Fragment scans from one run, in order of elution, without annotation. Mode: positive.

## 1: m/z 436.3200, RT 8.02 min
  376.465 <0.243>
  377.450 <1.000>
  378.427 <0.190>
  417.768 <0.035>
  419.376 <0.316>

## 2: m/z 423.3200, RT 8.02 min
  377.263 <0.174>
  378.266 <1.000>
  423.321 <0.236>

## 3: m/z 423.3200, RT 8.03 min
  378.434 <1.000>
  379.041 <0.103>

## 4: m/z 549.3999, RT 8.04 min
  98.096 <0.115>
  156.138 <1.000>
  174.149 <0.389>
  376.260 <0.079>

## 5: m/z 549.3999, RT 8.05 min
  156.143 <0.092>
  174.178 <0.184>
  376.376 <0.508>
  531.506 <1.000>

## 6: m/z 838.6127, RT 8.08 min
  90.004 <0.058>
  120.966 <0.135>
  122.166 <0.060>
  207.998 <1.000>
  291.183 <0.125>
  329.236 <0.055>
  404.478 <0.064>
  581.949 <0.055>
  631.563 <0.228>
  653.547 <0.086>
  664.377 <0.058>
  702.838 <0.058>
  722.652 <0.066>
  775.554 <0.056>
  818.593 <0.049>

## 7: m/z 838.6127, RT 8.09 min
  208.172 <0.396>
  355.299 <0.053>
  360.211 <0.058>
  365.050 <0.074>
  380.207 <0.053>
  434.110 <0.059>
  435.350 <0.050>
  453.388 <0.075>
  463.286 <0.124>
  472.522 <0.064>
  486.545 <0.083>
  521.661 <0.071>
  538.563 <0.052>
  554.783 <0.077>
  574.525 <0.072>
  622.546 <0.066>
  631.823 <0.480>
  632.501 <0.123>
  635.866 <0.065>
  653.861 <1.000>
  654.891 <0.064>
  669.573 <0.057>
  682.652 <0.083>
  732.714 <0.062>
  740.852 <0.409>
  750.573 <0.089>
  751.788 <0.886>
  766.437 <0.050>
  769.796 <0.065>
  778.658 <0.181>
  780.634 <0.052>
  781.531 <0.097>
  789.728 <0.058>
  806.847 <0.237>
  820.686 <0.340>
  821.765 <0.276>

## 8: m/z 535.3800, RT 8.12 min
  142.123 <0.989>
  160.133 <1.000>
  376.260 <0.198>

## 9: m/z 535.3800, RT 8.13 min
  142.166 <0.051>
  160.153 <0.111>
  376.396 <0.717>
  517.519 <1.000>

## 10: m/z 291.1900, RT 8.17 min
  124.960 <0.045>
  137.077 <0.040>
  149.145 <0.146>
  153.200 <0.047>
  163.203 <0.072>
  169.112 <0.139>
  173.141 <0.033>
  179.151 <0.061>
  189.195 <0.119>
  191.235 <0.065>
  193.244 <0.063>
  195.010 <0.083>
  205.211 <0.045>
  209.160 <0.654>
  209.843 <0.070>
  217.253 <0.074>
  218.232 <0.058>
  219.219 <0.053>
  227.261 <0.034>
  230.220 <0.033>
  231.247 <0.185>
  233.297 <0.169>
  235.293 <0.127>
  247.311 <0.061>
  255.236 <0.212>
  256.057 <0.032>
  262.295 <0.051>
  263.220 <0.171>
  273.272 <1.000>
  274.312 <0.505>
  275.296 <0.053>

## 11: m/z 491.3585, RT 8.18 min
  116.144 <0.219>
  376.363 <1.000>
  377.094 <0.077>
  433.436 <0.117>

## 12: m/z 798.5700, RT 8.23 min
  211.179 <0.137>
  247.111 <0.111>
  327.198 <0.094>
  383.406 <0.098>
  398.316 <0.079>
  422.464 <0.223>
  423.521 <0.670>
  441.883 <0.093>
  527.562 <0.193>
  536.522 <0.106>
  554.531 <0.113>
  555.490 <0.173>
  570.482 <0.102>
  591.854 <0.093>
  613.821 <0.155>
  614.889 <0.091>
  622.773 <0.081>
  669.509 <0.136>
  671.904 <0.264>
  694.466 <0.104>
  701.186 <0.078>
  713.342 <0.083>
  717.854 <0.165>
  738.481 <0.365>
  753.577 <0.207>
  754.556 <0.238>
  761.204 <0.087>
  762.803 <0.184>
  763.752 <0.328>
  766.785 <0.136>
  772.406 <0.166>
  780.595 <0.843>
  781.568 <0.540>
  782.398 <0.201>
  790.345 <0.148>
  798.574 <1.000>

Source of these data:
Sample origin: Homo sapiens
Instrument: LTQ Orbitrap Velos
Method: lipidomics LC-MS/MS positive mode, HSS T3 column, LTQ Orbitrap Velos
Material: primary human airway epithelial cells
Time: 12 h
Treatment: mock infection
Data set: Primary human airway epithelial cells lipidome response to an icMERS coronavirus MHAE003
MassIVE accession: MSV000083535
